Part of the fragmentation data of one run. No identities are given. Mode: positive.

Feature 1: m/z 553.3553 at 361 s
551.3497 <10000>; 365.2261 <2639>; 343.2473 <2556>; 313.2762 <1432>; 291.1972 <2229>; 279.1550 <1860>; 263.1931 <1677>; 245.1383 <1677>; 193.1219 <1411>; 181.1240 <2086>; 171.1038 <2208>; 165.0903 <6914>; 159.1165 <1881>; 107.0835 <1923>

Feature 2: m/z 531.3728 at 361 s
529.4196 <2651>; 529.3492 <10000>; 514.3672 <2937>; 474.3324 <2816>; 471.3185 <2774>; 415.2808 <3182>; 369.2187 <4039>; 265.1392 <2694>; 227.1272 <4773>; 201.1487 <3591>; 199.1331 <2897>; 187.1159 <3265>; 171.1003 <4610>; 145.1347 <2651>

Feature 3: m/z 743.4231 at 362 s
741.4420 <504>; 485.3762 <715>; 484.3719 <3870>; 483.3679 <10000>; 313.2746 <847>; 245.1407 <889>; 227.1290 <1104>; 189.1135 <587>; 171.1016 <3328>; 153.0912 <570>; 143.1091 <570>; 125.0960 <1538>; 107.0842 <455>; 97.1022 <570>

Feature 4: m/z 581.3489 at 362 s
579.3135 <10000>; 578.3521 <1133>; 437.2141 <2217>; 394.2229 <1552>; 393.2275 <6059>; 391.2087 <1922>; 372.2618 <1010>; 371.2397 <1835>; 302.1451 <1194>; 301.1402 <7573>; 227.1337 <1158>; 211.0936 <4962>; 171.0986 <2771>; 105.0717 <1133>

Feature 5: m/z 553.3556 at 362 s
551.3573 <10000>; 473.3402 <2360>; 393.2265 <4182>; 365.2303 <2413>; 343.2621 <2306>; 335.2030 <2037>; 291.1979 <3352>; 245.1335 <1957>; 227.1276 <1957>; 215.0895 <1716>; 211.0939 <2842>; 163.1123 <2922>; 139.8839 <1930>; 139.0797 <2091>

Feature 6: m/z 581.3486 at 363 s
579.3136 <509>; 393.2254 <372>; 303.1459 <418>; 302.1440 <1741>; 301.1412 <10000>; 171.0986 <206>

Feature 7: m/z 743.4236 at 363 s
743.4336 <1102>; 741.4504 <1220>; 740.4413 <832>; 484.3709 <6040>; 483.3665 <10000>; 313.2728 <1600>; 245.1363 <927>; 227.1292 <1704>; 171.1025 <1846>; 153.0921 <975>; 125.0965 <2131>; 107.0862 <1569>; 97.1016 <1212>; 95.0834 <999>

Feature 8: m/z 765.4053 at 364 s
763.4193 <5439>; 761.4325 <2869>; 506.3558 <1532>; 505.3494 <5825>; 487.3010 <1426>; 352.2228 <1567>; 349.2087 <1390>; 283.0183 <10000>; 227.1261 <1620>; 203.0501 <1356>; 184.0729 <1497>; 163.1123 <1567>; 153.0878 <1637>; 125.0950 <2394>

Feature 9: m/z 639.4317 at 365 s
637.3983 <1033>; 637.3449 <737>; 607.3891 <758>; 553.2997 <1040>; 366.1430 <682>; 365.1352 <3740>; 341.2018 <1013>; 339.1609 <730>; 287.1481 <813>; 185.0793 <1075>; 184.0732 <10000>; 163.1072 <792>; 125.0002 <1343>; 109.0646 <716>

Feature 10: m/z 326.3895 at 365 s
307.2295 <2191>; 294.2873 <2191>; 265.2657 <2381>; 222.8029 <2762>; 186.2211 <10000>; 184.2020 <4857>; 161.1272 <2144>; 161.0920 <3572>; 158.0748 <2381>; 125.0983 <2048>; 116.0596 <2048>; 91.0506 <2572>; 90.0496 <2001>; 75.0523 <1906>

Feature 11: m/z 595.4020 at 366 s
593.3887 <2224>; 593.3575 <2337>; 592.4057 <1460>; 509.2720 <3938>; 469.2339 <1473>; 319.2240 <10000>; 301.1411 <2239>; 295.1555 <1714>; 244.1193 <1616>; 243.1259 <1757>; 171.0626 <1714>; 155.0664 <1417>; 142.0620 <1530>; 112.0500 <1558>

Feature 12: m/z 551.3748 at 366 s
549.3434 <7388>; 548.3492 <3845>; 473.3432 <4069>; 466.2467 <8098>; 465.2446 <10000>; 426.2142 <3247>; 287.1447 <3881>; 199.1174 <3247>; 199.0930 <3582>; 193.1179 <3397>; 171.0606 <4217>; 155.0652 <3135>; 127.0348 <6012>; 95.0848 <4628>

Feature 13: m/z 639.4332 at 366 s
636.4087 <1343>; 553.3008 <1839>; 365.1389 <2201>; 199.0957 <1558>; 197.1390 <1072>; 184.0722 <10000>; 183.1413 <1185>; 157.0853 <1185>; 155.0826 <1682>; 149.0970 <1331>; 145.1009 <1083>; 131.0841 <1106>; 124.9998 <1343>; 123.0786 <1512>

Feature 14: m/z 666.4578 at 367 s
664.4673 <332>; 664.3427 <352>; 663.4615 <497>; 663.3362 <1002>; 543.3875 <274>; 185.0759 <738>; 184.0738 <10000>; 166.0620 <286>; 125.0003 <1074>

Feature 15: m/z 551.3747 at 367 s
549.3619 <8876>; 548.3542 <3650>; 548.3168 <3650>; 534.3491 <3964>; 519.3237 <3831>; 465.2426 <10000>; 363.1802 <4506>; 339.2491 <9013>; 287.1432 <4100>; 271.1472 <5406>; 243.1176 <5091>; 233.1143 <5361>; 215.0943 <6712>; 127.0389 <4461>

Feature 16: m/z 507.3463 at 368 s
505.3131 <8704>; 422.2277 <6043>; 421.2169 <10000>; 391.2540 <5178>; 381.1882 <4602>; 361.1744 <4602>; 259.1147 <5608>; 243.1196 <7194>; 185.1301 <4747>; 179.1109 <4818>; 174.1240 <5538>; 171.0633 <6328>; 127.0368 <6113>; 111.0482 <4675>

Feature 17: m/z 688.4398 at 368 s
685.4369 <2500>; 630.3429 <6465>; 629.3372 <10000>; 606.4168 <2981>; 506.3489 <4207>; 505.3517 <7788>; 483.3612 <2284>; 393.3030 <2668>; 237.1108 <2356>; 213.1093 <2212>; 184.0721 <2549>; 146.9831 <3894>; 119.0847 <2428>; 111.0440 <2500>

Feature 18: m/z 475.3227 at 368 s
473.3390 <9585>; 473.2788 <10000>; 455.3403 <5124>; 380.4458 <5290>; 281.1731 <5290>; 268.9185 <5207>; 183.0983 <4959>; 173.1033 <5207>; 169.0550 <5207>; 159.1121 <6611>; 151.1101 <5124>; 145.1060 <5453>; 127.1170 <5124>; 121.1020 <8845>

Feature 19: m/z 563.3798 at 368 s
561.3738 <3986>; 561.3411 <10000>; 560.3785 <2384>; 560.3206 <2467>; 547.3576 <3353>; 419.2483 <1625>; 377.2261 <1772>; 337.2754 <1540>; 267.1573 <2173>; 267.1176 <1625>; 265.1411 <3460>; 235.1268 <1730>; 209.0750 <1730>; 191.1046 <2004>

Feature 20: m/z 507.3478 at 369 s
505.3501 <10000>; 505.3152 <9635>; 421.2171 <7276>; 381.1793 <6455>; 333.1852 <7094>; 287.1429 <6004>; 265.1685 <6364>; 259.1213 <7276>; 200.0979 <8002>; 155.0652 <6182>; 133.0981 <7003>; 112.0458 <6182>; 109.1046 <6364>; 105.0725 <7003>

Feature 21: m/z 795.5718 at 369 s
793.4790 <10000>; 793.3989 <5984>; 792.5037 <8404>; 792.4291 <7421>; 791.4198 <7117>; 504.3076 <6514>; 501.2928 <5530>; 499.3186 <5907>; 411.2455 <6056>; 389.1250 <5757>; 367.1780 <6133>; 213.1248 <6133>; 139.0760 <5984>; 93.0702 <6514>

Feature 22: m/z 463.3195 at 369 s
461.2856 <10000>; 392.2184 <6623>; 388.2155 <4258>; 381.3152 <3716>; 377.1898 <4459>; 347.2162 <3513>; 267.1053 <3580>; 197.0480 <3446>; 173.0969 <3379>; 173.0106 <3716>; 145.1040 <3446>; 142.0821 <3513>; 135.1178 <3918>; 115.0531 <3513>

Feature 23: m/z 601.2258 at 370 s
599.3571 <1772>; 480.1729 <844>; 479.1612 <1828>; 399.2162 <872>; 382.0966 <2025>; 381.0937 <10000>; 366.1309 <1027>; 319.2193 <970>; 235.0895 <1139>; 234.0826 <1759>; 233.0789 <8267>; 193.0961 <858>; 147.1148 <1041>; 105.0342 <2602>

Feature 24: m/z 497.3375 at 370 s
495.3330 <8256>; 495.2863 <10000>; 479.3657 <8154>; 477.2953 <6504>; 374.2921 <5825>; 355.2242 <6021>; 337.1878 <5436>; 327.2890 <5534>; 261.1041 <5632>; 251.1306 <7769>; 195.0871 <5342>; 175.1437 <6214>; 157.0788 <5632>; 107.0882 <5534>

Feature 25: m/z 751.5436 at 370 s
749.5004 <10000>; 749.4394 <7351>; 748.5040 <2923>; 631.4337 <4202>; 562.3530 <3287>; 451.2958 <3926>; 364.1852 <4064>; 347.6603 <2876>; 335.1841 <2968>; 313.1906 <3973>; 293.2000 <3104>; 267.1111 <3654>; 161.1221 <2968>; 119.0862 <5113>

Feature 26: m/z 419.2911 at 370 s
394.2018 <7029>; 379.2715 <7433>; 373.2656 <7029>; 353.2055 <7433>; 335.2006 <8109>; 333.1693 <10000>; 271.2324 <7433>; 264.2303 <8244>; 251.0960 <7164>; 183.1064 <7029>; 170.1134 <6895>; 164.8770 <7975>; 135.0623 <6895>; 107.0837 <7567>

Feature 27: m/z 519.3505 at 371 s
517.3638 <10000>; 517.3123 <4497>; 516.8169 <1697>; 516.3531 <1680>; 515.3712 <1285>; 481.3460 <3048>; 329.2588 <2586>; 319.2291 <1301>; 311.2516 <2849>; 245.1388 <2389>; 227.1314 <2307>; 223.1362 <1549>; 219.2128 <1664>; 125.0934 <1762>

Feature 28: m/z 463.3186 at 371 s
459.8282 <7122>; 397.3000 <8502>; 331.1859 <6092>; 303.2583 <5861>; 289.1653 <8964>; 285.1800 <6092>; 281.1868 <5977>; 232.1056 <5861>; 203.0954 <5861>; 145.1133 <6551>; 134.0013 <6779>; 132.0908 <6092>; 131.0892 <6205>; 105.0701 <10000>

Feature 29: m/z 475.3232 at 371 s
473.3410 <10000>; 472.3018 <1672>; 464.6808 <2028>; 454.4370 <1644>; 352.7101 <1590>; 317.2047 <1534>; 265.1005 <2137>; 251.1937 <1644>; 204.1880 <1534>; 201.1657 <1534>; 177.1241 <1890>; 145.0558 <1617>; 137.1573 <1863>; 104.9319 <1562>

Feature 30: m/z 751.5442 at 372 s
749.4361 <10000>; 747.4156 <3511>; 561.3416 <2693>; 561.3020 <3144>; 481.2701 <3714>; 457.2944 <4654>; 417.2596 <3185>; 365.2296 <3470>; 337.2050 <3307>; 253.1579 <2858>; 249.1427 <2693>; 137.0944 <2734>; 137.0582 <2653>; 123.0780 <3592>

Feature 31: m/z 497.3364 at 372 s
495.3253 <10000>; 477.3555 <6075>; 453.2791 <5308>; 402.3413 <4538>; 367.2542 <5000>; 338.2695 <5616>; 337.2133 <4616>; 237.2229 <7000>; 217.1435 <6308>; 146.8890 <4767>; 133.0890 <5000>; 131.0937 <5000>; 105.0679 <4538>; 66.9178 <4846>

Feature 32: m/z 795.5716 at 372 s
793.5523 <6999>; 793.5327 <5133>; 793.4757 <10000>; 792.4834 <5998>; 792.4415 <4797>; 791.4222 <4599>; 609.3551 <4665>; 551.3672 <5000>; 521.3044 <4197>; 358.8653 <4599>; 347.2192 <4197>; 335.1919 <4599>; 227.1266 <7065>; 184.0801 <5464>

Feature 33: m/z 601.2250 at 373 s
599.3569 <2590>; 598.3587 <959>; 481.1811 <1062>; 479.1662 <5467>; 421.1215 <1385>; 382.0940 <1023>; 381.0956 <6659>; 319.2286 <907>; 234.0810 <1580>; 233.0785 <10000>; 179.1029 <1127>; 145.0998 <1166>; 131.0857 <997>; 105.0350 <2590>

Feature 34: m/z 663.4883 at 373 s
661.4284 <7918>; 487.2917 <2105>; 479.2523 <2156>; 453.3777 <1929>; 439.3206 <1980>; 395.2053 <2030>; 389.2270 <1955>; 365.1340 <4684>; 363.2130 <2857>; 323.1827 <2180>; 319.2153 <3332>; 184.0728 <10000>; 163.1123 <2205>; 125.0004 <2105>

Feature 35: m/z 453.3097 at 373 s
451.2971 <10000>; 451.2556 <3524>; 450.2849 <4275>; 411.2865 <3304>; 335.1787 <3833>; 333.2229 <2512>; 249.1837 <2379>; 199.0995 <2555>; 191.1718 <2732>; 189.1262 <2863>; 159.1165 <2379>; 154.1223 <2466>; 151.1095 <2336>; 92.0571 <2599>

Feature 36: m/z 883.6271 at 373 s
881.5678 <8281>; 881.5266 <10000>; 879.5484 <8787>; 879.5042 <8180>; 659.4631 <7578>; 637.3428 <6871>; 455.3233 <7776>; 419.2280 <7275>; 396.6852 <6871>; 345.2100 <7978>; 301.2381 <7174>; 283.0283 <7776>; 227.1266 <7578>; 181.0482 <8382>

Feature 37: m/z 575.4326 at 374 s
573.3947 <8148>; 573.3653 <10000>; 541.3373 <6481>; 475.2675 <4011>; 419.2424 <4134>; 375.2853 <4134>; 293.1748 <9138>; 281.9005 <3703>; 265.1450 <4813>; 193.1129 <5124>; 137.0641 <3580>; 128.1167 <3827>; 106.0429 <3703>; 91.0563 <4011>

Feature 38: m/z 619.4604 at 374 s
617.4014 <5669>; 617.3663 <7885>; 562.4046 <3412>; 561.3910 <3549>; 505.3140 <3365>; 437.2388 <3458>; 321.2378 <5348>; 319.2225 <10000>; 190.9601 <3134>; 164.0710 <4011>; 158.0847 <3227>; 157.0986 <4242>; 139.1134 <3965>; 95.0906 <3181>

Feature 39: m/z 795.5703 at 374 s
793.5015 <8618>; 793.4883 <10000>; 777.4385 <6550>; 748.4160 <6292>; 561.3182 <6034>; 530.2573 <8188>; 479.3326 <6550>; 465.3185 <7416>; 363.2520 <6121>; 249.1475 <6550>; 176.0817 <6638>; 171.1089 <9222>; 159.0713 <5862>; 147.1131 <6463>

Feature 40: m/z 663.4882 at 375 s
661.4295 <7719>; 661.3860 <10000>; 649.3920 <2996>; 631.8248 <3037>; 547.3551 <4810>; 456.2911 <3037>; 365.1389 <4682>; 363.2519 <5103>; 345.2393 <3417>; 191.1442 <3417>; 184.0730 <9826>; 175.1467 <3713>; 145.1084 <2868>; 109.0642 <2911>

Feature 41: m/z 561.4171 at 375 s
559.3464 <10000>; 559.3165 <3595>; 547.3670 <4740>; 547.3380 <5833>; 490.3075 <4116>; 329.2092 <4063>; 265.1091 <3230>; 261.1121 <3856>; 227.1256 <3907>; 172.8327 <3177>; 133.9828 <3542>; 133.0998 <3698>; 131.0849 <3177>; 110.1217 <3335>

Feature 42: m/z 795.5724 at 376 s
793.5378 <10000>; 793.4808 <8238>; 792.5043 <5910>; 792.4366 <4526>; 695.4294 <4717>; 639.3450 <4590>; 569.3284 <4465>; 535.3018 <4779>; 507.3217 <4277>; 475.2682 <5283>; 367.2884 <4402>; 307.2258 <4213>; 217.1664 <6602>; 184.0746 <7545>

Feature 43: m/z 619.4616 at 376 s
617.4078 <5131>; 617.3605 <6586>; 575.3211 <3078>; 563.4073 <3206>; 561.4042 <3378>; 404.9180 <2822>; 321.2387 <10000>; 320.2380 <3549>; 319.2252 <6799>; 277.2156 <3506>; 265.1004 <3506>; 253.1609 <2906>; 200.1052 <4918>; 169.0989 <3206>

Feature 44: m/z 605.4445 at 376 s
603.3866 <10000>; 567.3289 <4120>; 305.1727 <3468>; 267.1227 <3016>; 254.1237 <3016>; 203.1350 <3066>; 199.1527 <3720>; 191.1067 <3167>; 173.1335 <4272>; 149.0539 <3820>; 147.1211 <4172>; 141.0765 <3368>; 133.0997 <3519>; 107.0940 <3368>

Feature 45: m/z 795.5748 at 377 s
793.4950 <10000>; 565.3631 <4686>; 476.5482 <3989>; 469.2740 <5888>; 443.3058 <4179>; 352.2097 <5130>; 323.7549 <4179>; 271.1700 <5699>; 265.2040 <4116>; 155.1407 <4430>; 155.1035 <5318>; 138.0857 <3926>; 133.0996 <5570>; 123.1144 <5762>

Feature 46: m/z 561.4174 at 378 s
559.4020 <5890>; 559.3418 <10000>; 558.3624 <3497>; 547.3535 <5583>; 421.2131 <3803>; 404.2245 <3865>; 321.2364 <4907>; 285.1451 <3618>; 221.2294 <3742>; 162.0700 <4417>; 145.1036 <4783>; 107.0837 <5766>; 93.0711 <3435>; 76.9331 <3497>

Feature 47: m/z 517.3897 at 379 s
515.3635 <8607>; 499.4203 <7340>; 497.3484 <8224>; 327.2205 <10000>; 291.7307 <7590>; 291.1942 <8858>; 252.1305 <8349>; 171.1012 <9241>; 163.8444 <7340>; 162.0573 <7590>; 152.1115 <7590>; 147.1219 <7085>; 121.0994 <7469>; 91.0552 <8349>

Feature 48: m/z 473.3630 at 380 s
413.3569 <5892>; 342.2126 <5780>; 211.2207 <6003>; 185.1291 <10000>; 177.1336 <6111>; 175.0726 <5557>; 173.1047 <5892>; 159.0789 <5780>; 157.1005 <5892>; 153.0892 <5669>; 135.0807 <5669>; 133.1050 <9115>; 128.0762 <5669>; 109.1161 <8223>

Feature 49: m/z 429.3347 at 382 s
411.3561 <7693>; 385.1611 <8154>; 368.2988 <7389>; 325.3345 <7389>; 211.1541 <10000>; 207.1394 <7080>; 197.1384 <8003>; 159.9931 <7693>; 155.9888 <7541>; 128.0581 <9387>; 123.1529 <8312>; 119.0860 <8312>; 111.0816 <7541>; 103.1004 <7851>

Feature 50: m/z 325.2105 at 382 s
323.1395 <7757>; 269.1711 <6035>; 269.1277 <8622>; 251.1650 <6726>; 237.1862 <7930>; 217.1956 <10000>; 211.2032 <6035>; 177.8885 <6726>; 173.0000 <8448>; 168.8997 <7413>; 133.0842 <6896>; 131.0849 <10000>; 103.0559 <7757>; 101.8542 <7243>

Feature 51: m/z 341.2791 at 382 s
281.0428 <6618>; 280.2632 <7183>; 263.7453 <5634>; 246.2414 <5775>; 231.2185 <6199>; 222.1441 <8027>; 205.0980 <7183>; 200.1726 <7607>; 175.1066 <7466>; 171.0880 <6057>; 145.1035 <6477>; 130.0846 <6336>; 107.0466 <6477>; 105.0316 <10000>

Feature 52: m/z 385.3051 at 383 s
351.2173 <10000>; 302.1197 <8929>; 299.2370 <8391>; 277.2452 <8391>; 243.0347 <8750>; 234.0788 <7679>; 229.1127 <9288>; 225.0214 <8391>; 196.1667 <7859>; 159.1089 <7859>; 148.8378 <8750>; 121.0063 <7859>; 97.0612 <7859>; 92.0628 <8750>

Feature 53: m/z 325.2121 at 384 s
323.1814 <3630>; 310.1501 <4193>; 295.2498 <4113>; 269.1406 <10000>; 265.2493 <4193>; 248.2239 <3226>; 231.1189 <3547>; 229.0737 <3872>; 219.2079 <3468>; 175.0041 <3789>; 171.1193 <3789>; 165.0327 <4193>; 159.0011 <3226>; 150.0680 <3468>

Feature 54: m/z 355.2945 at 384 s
329.7831 <7583>; 310.1536 <8275>; 267.1051 <8616>; 245.1381 <7757>; 195.0376 <10000>; 185.9318 <9312>; 162.0978 <7927>; 153.0572 <8790>; 144.0836 <8449>; 142.1413 <8790>; 136.0694 <9138>; 133.0614 <7927>; 123.0824 <7927>; 85.9771 <7757>

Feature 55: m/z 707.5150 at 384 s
705.4680 <7908>; 705.4309 <7761>; 704.4311 <5223>; 549.3766 <4226>; 547.3563 <3682>; 505.2969 <3829>; 407.2784 <4575>; 381.2318 <4376>; 375.2219 <4226>; 351.1765 <3731>; 325.1941 <9749>; 184.0708 <10000>; 177.0938 <3829>; 171.0959 <4028>

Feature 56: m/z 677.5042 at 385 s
675.4282 <2495>; 675.3927 <4063>; 493.3311 <1703>; 377.2398 <2456>; 376.2457 <5147>; 365.1256 <1567>; 326.2065 <1993>; 325.1979 <10000>; 261.0685 <1954>; 217.1488 <1703>; 213.1138 <1721>; 207.0937 <1876>; 184.0746 <4895>; 125.0938 <1683>

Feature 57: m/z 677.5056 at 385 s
675.4182 <8547>; 493.3903 <2385>; 493.3348 <3578>; 469.3299 <2517>; 376.2531 <6856>; 355.2751 <2715>; 326.1997 <2650>; 325.1982 <4869>; 323.1520 <2517>; 233.1488 <3246>; 229.1189 <2815>; 189.1230 <2352>; 184.0727 <10000>; 97.1004 <2319>

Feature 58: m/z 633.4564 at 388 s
631.4078 <10000>; 494.3313 <2703>; 475.3045 <2961>; 421.2393 <2661>; 322.2393 <3648>; 321.2404 <5237>; 321.2070 <2703>; 319.1788 <3219>; 317.1703 <5621>; 279.3286 <2747>; 169.0911 <2661>; 158.1021 <3732>; 145.1024 <3305>; 119.0876 <2747>

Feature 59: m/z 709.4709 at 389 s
707.4890 <10000>; 706.4401 <408>; 705.4479 <436>; 643.4138 <583>; 578.5115 <385>; 521.3416 <532>; 507.2542 <515>; 469.2740 <368>; 437.2137 <662>; 383.1537 <532>; 311.1523 <487>; 227.1286 <453>; 184.0720 <572>; 97.1015 <351>

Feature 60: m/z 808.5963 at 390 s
806.5301 <858>; 806.4917 <786>; 805.4951 <734>; 805.4755 <724>; 733.4344 <869>; 491.2899 <693>; 355.2821 <962>; 337.1983 <776>; 221.1553 <848>; 209.1203 <858>; 185.0763 <1561>; 184.0732 <10000>; 173.1386 <724>; 124.9994 <920>

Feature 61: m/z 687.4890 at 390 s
685.4184 <10000>; 684.4130 <3403>; 620.4246 <3438>; 485.3528 <2598>; 481.3522 <2703>; 429.1732 <5542>; 415.2272 <5967>; 371.2202 <2632>; 329.2054 <2771>; 227.1271 <9614>; 211.0992 <3228>; 171.0992 <5615>; 121.1034 <3474>; 105.0688 <2947>

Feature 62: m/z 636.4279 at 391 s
634.8943 <1254>; 634.4307 <3654>; 634.3237 <5408>; 633.4269 <8960>; 633.3248 <10000>; 339.2655 <1782>; 333.2296 <1238>; 325.1982 <1238>; 321.2391 <2010>; 319.1825 <1360>; 318.1806 <1390>; 317.1772 <2401>; 283.1682 <1254>; 227.1872 <1208>

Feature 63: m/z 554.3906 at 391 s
552.3861 <3550>; 552.3495 <6254>; 551.3459 <10000>; 509.9852 <1748>; 495.3551 <1748>; 487.3596 <2349>; 423.2352 <2157>; 384.6848 <1857>; 366.2406 <1830>; 284.0611 <1721>; 278.2147 <1803>; 253.1335 <2186>; 245.1404 <1939>; 133.1025 <1803>

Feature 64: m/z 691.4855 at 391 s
689.4376 <7338>; 689.4147 <10000>; 547.3643 <5834>; 532.3719 <7338>; 493.3279 <5667>; 421.2207 <6001>; 417.2143 <6086>; 369.2240 <6167>; 345.2041 <6834>; 319.1161 <5500>; 223.1415 <7417>; 221.1433 <7920>; 179.1106 <6586>; 125.0981 <8836>

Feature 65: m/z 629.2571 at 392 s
513.3771 <2704>; 507.1978 <3483>; 410.1235 <3445>; 409.1242 <6221>; 319.1373 <2927>; 317.1707 <7296>; 311.2550 <2408>; 261.1076 <10000>; 203.1829 <2444>; 187.1175 <3520>; 185.1282 <3037>; 175.1460 <3854>; 147.1129 <3371>; 117.0899 <2593>

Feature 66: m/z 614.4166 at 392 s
612.7260 <5271>; 612.4263 <5753>; 612.3716 <8082>; 611.3864 <10000>; 455.2843 <5341>; 439.3546 <5065>; 369.3028 <4726>; 365.1470 <5959>; 355.2762 <5753>; 343.2194 <5959>; 333.2041 <4588>; 315.2450 <5617>; 277.2198 <4521>; 261.1196 <5477>

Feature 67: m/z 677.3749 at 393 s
675.4504 <9675>; 673.4325 <3356>; 558.4061 <3574>; 557.3990 <6896>; 487.2944 <4080>; 403.2824 <3034>; 389.2531 <2853>; 388.2429 <3791>; 367.2230 <3285>; 311.2538 <2672>; 265.1153 <3429>; 199.1440 <3429>; 184.0739 <10000>; 159.1153 <5055>

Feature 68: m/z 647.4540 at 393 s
645.3994 <10000>; 586.4032 <4499>; 427.2867 <3669>; 365.1225 <4084>; 333.1730 <7694>; 311.2482 <6155>; 277.1767 <4912>; 267.1925 <3789>; 255.1388 <3552>; 235.2117 <3669>; 211.1423 <4617>; 184.0730 <4380>; 179.0786 <4263>; 155.0785 <5740>

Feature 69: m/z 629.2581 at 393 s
627.4200 <2175>; 508.2016 <1508>; 507.1976 <4490>; 443.3535 <1789>; 410.1292 <3123>; 409.1241 <6192>; 389.2469 <2140>; 335.2230 <1579>; 287.0892 <1999>; 267.1579 <1543>; 262.1130 <1807>; 261.1093 <10000>; 189.0203 <1543>; 105.0336 <1649>

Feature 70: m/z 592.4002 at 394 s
590.4385 <3941>; 590.3724 <7295>; 589.3840 <10000>; 553.4049 <2964>; 551.3407 <4560>; 414.3801 <2703>; 409.3556 <2247>; 320.1544 <2637>; 311.2576 <8694>; 293.2084 <2280>; 293.1686 <4007>; 279.1558 <3060>; 249.1458 <3093>; 161.0916 <2931>

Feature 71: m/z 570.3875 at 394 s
568.3734 <9209>; 567.3772 <10000>; 553.3379 <4892>; 507.3663 <4389>; 441.2438 <4389>; 321.2487 <4820>; 305.2490 <4389>; 291.1975 <4389>; 289.1988 <5684>; 223.0966 <4316>; 135.0830 <4389>; 113.0647 <4532>; 109.1036 <4604>; 78.0394 <4171>

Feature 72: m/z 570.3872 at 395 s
568.3583 <5598>; 567.8527 <1699>; 567.4426 <2701>; 567.3738 <10000>; 567.3076 <2701>; 483.3726 <1615>; 325.1661 <1643>; 321.2403 <2199>; 274.1450 <2228>; 261.1505 <1699>; 257.1551 <2228>; 209.1219 <2339>; 171.1084 <1810>; 123.0810 <2339>

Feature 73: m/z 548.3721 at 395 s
546.3517 <8335>; 545.3508 <10000>; 509.3336 <1967>; 489.3214 <1329>; 403.2653 <1161>; 345.1839 <1199>; 275.1171 <1423>; 261.1088 <1778>; 249.1152 <1666>; 245.1475 <1404>; 171.0976 <1517>; 155.0193 <1161>; 149.1291 <1948>; 135.0830 <1123>

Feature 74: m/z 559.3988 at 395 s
557.3633 <10000>; 557.2999 <5863>; 526.3447 <4742>; 511.8422 <5000>; 311.2567 <7675>; 266.1537 <5000>; 262.1139 <6896>; 249.1428 <5175>; 247.1380 <5692>; 211.1397 <4742>; 207.1320 <5175>; 169.1075 <4829>; 153.0818 <4742>; 95.0848 <4656>

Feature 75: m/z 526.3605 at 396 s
524.3508 <10000>; 523.3508 <4675>; 482.3658 <4021>; 355.2308 <4223>; 339.1772 <3719>; 329.2072 <4774>; 313.2171 <4823>; 267.1546 <4171>; 239.1691 <5025>; 234.1378 <3569>; 227.1277 <4675>; 209.1179 <4926>; 171.1021 <4823>; 109.0601 <4725>

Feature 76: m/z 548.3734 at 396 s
546.3446 <6154>; 545.3419 <10000>; 517.2510 <1341>; 487.2961 <1480>; 435.2639 <1400>; 401.3062 <1696>; 387.2757 <1499>; 330.2060 <1302>; 321.2338 <1400>; 261.1443 <1894>; 245.1371 <1400>; 165.0609 <1361>; 125.0944 <1736>; 109.1024 <1814>

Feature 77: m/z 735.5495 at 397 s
733.4630 <10000>; 715.4310 <3816>; 687.5677 <3643>; 575.3602 <4741>; 545.3002 <5321>; 447.2968 <4106>; 433.2294 <4222>; 390.2714 <4049>; 377.2224 <3989>; 336.1857 <4279>; 273.1747 <3528>; 233.0800 <3643>; 184.0742 <4914>; 125.0942 <3701>

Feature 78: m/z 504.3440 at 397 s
502.3671 <7981>; 502.3210 <6128>; 501.3105 <9757>; 417.7513 <5322>; 353.1994 <5240>; 295.2205 <6855>; 293.2106 <8710>; 273.1746 <5161>; 265.1458 <5806>; 249.1493 <8303>; 234.1222 <9592>; 233.1131 <10000>; 193.1232 <6128>; 175.1095 <5885>

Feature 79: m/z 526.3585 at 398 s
524.3975 <3262>; 524.3542 <5268>; 523.3443 <10000>; 469.3163 <2927>; 432.2965 <2466>; 282.9231 <2802>; 273.1746 <2593>; 235.1298 <2466>; 231.1293 <2510>; 212.1408 <2550>; 209.1142 <3639>; 171.1131 <3639>; 163.1173 <2634>; 115.0335 <2970>

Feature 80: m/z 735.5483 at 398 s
733.4832 <10000>; 733.4369 <3671>; 732.4200 <5213>; 731.4547 <3510>; 731.4418 <5265>; 717.4619 <3990>; 267.1235 <4309>; 227.1328 <5374>; 211.0888 <5374>; 163.0690 <3616>; 141.0954 <3245>; 125.0951 <3884>; 124.0130 <3936>; 109.1078 <3616>

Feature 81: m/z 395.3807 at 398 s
199.1469 <3955>; 175.1452 <3999>; 159.1187 <8398>; 157.1013 <3999>; 147.1157 <4622>; 145.1032 <4268>; 144.0881 <3999>; 142.0788 <3867>; 135.1143 <4756>; 133.1015 <6978>; 131.0843 <5068>; 118.0718 <4221>; 117.0695 <9956>; 105.0703 <10000>

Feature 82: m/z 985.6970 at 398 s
983.6570 <5492>; 983.6119 <10000>; 983.5936 <6080>; 981.5885 <4120>; 643.4548 <3384>; 593.3893 <3431>; 582.3528 <3677>; 503.3308 <5246>; 486.3527 <4120>; 478.3559 <3286>; 445.4984 <3431>; 387.1856 <4071>; 365.1793 <3775>; 155.1036 <4215>

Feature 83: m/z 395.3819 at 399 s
241.1919 <3274>; 159.1142 <4939>; 157.0994 <4485>; 147.1191 <3606>; 145.1003 <10000>; 131.0827 <9604>; 129.0704 <3120>; 119.0835 <4395>; 117.0697 <3120>; 107.0864 <3635>; 106.0742 <3274>; 105.0693 <8726>; 95.0843 <4243>; 91.0545 <3818>

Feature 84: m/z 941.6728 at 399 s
939.6026 <10000>; 939.5455 <7392>; 938.6036 <4779>; 938.5220 <5503>; 937.5970 <5393>; 695.4055 <4278>; 615.4214 <8394>; 615.3872 <4336>; 377.2296 <4890>; 319.1899 <4669>; 171.1036 <5168>; 139.1110 <4947>; 123.1198 <5335>; 109.1015 <4559>

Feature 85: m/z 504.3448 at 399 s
502.3673 <7899>; 502.3174 <4384>; 501.3595 <3606>; 501.3497 <2739>; 501.3213 <8448>; 485.3334 <2830>; 307.1873 <2739>; 303.1783 <3699>; 293.2095 <5434>; 274.1811 <7624>; 273.1812 <10000>; 241.0656 <2877>; 233.1124 <4748>; 209.0723 <3562>

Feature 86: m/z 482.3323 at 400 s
480.3772 <3132>; 480.3288 <8295>; 479.3368 <10000>; 479.3076 <6924>; 476.7389 <3132>; 466.3579 <3187>; 441.3691 <3295>; 313.2128 <3187>; 293.2508 <5108>; 285.2380 <4615>; 177.1105 <7034>; 140.1073 <3240>; 121.0610 <3132>; 113.0584 <3240>

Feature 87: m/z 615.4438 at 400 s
613.4122 <6282>; 613.3989 <4167>; 613.3688 <10000>; 389.2266 <4296>; 365.1445 <5449>; 363.2443 <4231>; 345.1939 <5514>; 319.1485 <8844>; 316.1640 <4296>; 313.2720 <4806>; 261.1421 <4680>; 209.1247 <4357>; 189.1260 <4422>; 157.1110 <4167>

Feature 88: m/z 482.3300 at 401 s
480.3398 <8532>; 480.2705 <4066>; 479.3333 <10000>; 467.3005 <4601>; 393.2820 <3867>; 355.8726 <3934>; 295.1438 <3735>; 211.1425 <4334>; 197.0758 <6535>; 193.1564 <3735>; 167.0775 <6001>; 163.1552 <4800>; 100.1236 <4334>; 95.0906 <3667>

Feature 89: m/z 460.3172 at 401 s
458.3216 <10000>; 457.3323 <8691>; 443.3558 <6913>; 443.2511 <5699>; 441.3187 <7103>; 437.8418 <5326>; 331.1806 <6167>; 291.2907 <5421>; 213.1076 <7103>; 133.0980 <5139>; 113.1366 <5421>; 111.0502 <6818>; 96.0899 <5139>; 92.0323 <5699>

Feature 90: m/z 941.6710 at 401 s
939.5948 <7155>; 939.5483 <10000>; 938.5965 <7155>; 937.5340 <9155>; 573.3588 <6315>; 428.2103 <7575>; 427.2053 <7155>; 409.2108 <9361>; 315.2065 <6210>; 281.0695 <6210>; 265.0744 <6630>; 249.1144 <8525>; 180.1101 <7155>; 179.0389 <6420>

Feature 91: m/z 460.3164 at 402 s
458.3560 <6583>; 458.3216 <5354>; 457.3277 <9480>; 457.2831 <5879>; 443.2806 <6229>; 441.3456 <10000>; 441.3089 <5265>; 425.3369 <6668>; 372.3361 <6408>; 336.8371 <5265>; 285.2659 <7282>; 213.1094 <6408>; 179.0096 <6843>; 157.0855 <5704>

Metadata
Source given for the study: LapTop
Acquired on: maXis
Study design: 47 runs from 96-well plate positions, measured on a maXis instrument.
Data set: LapTop v2
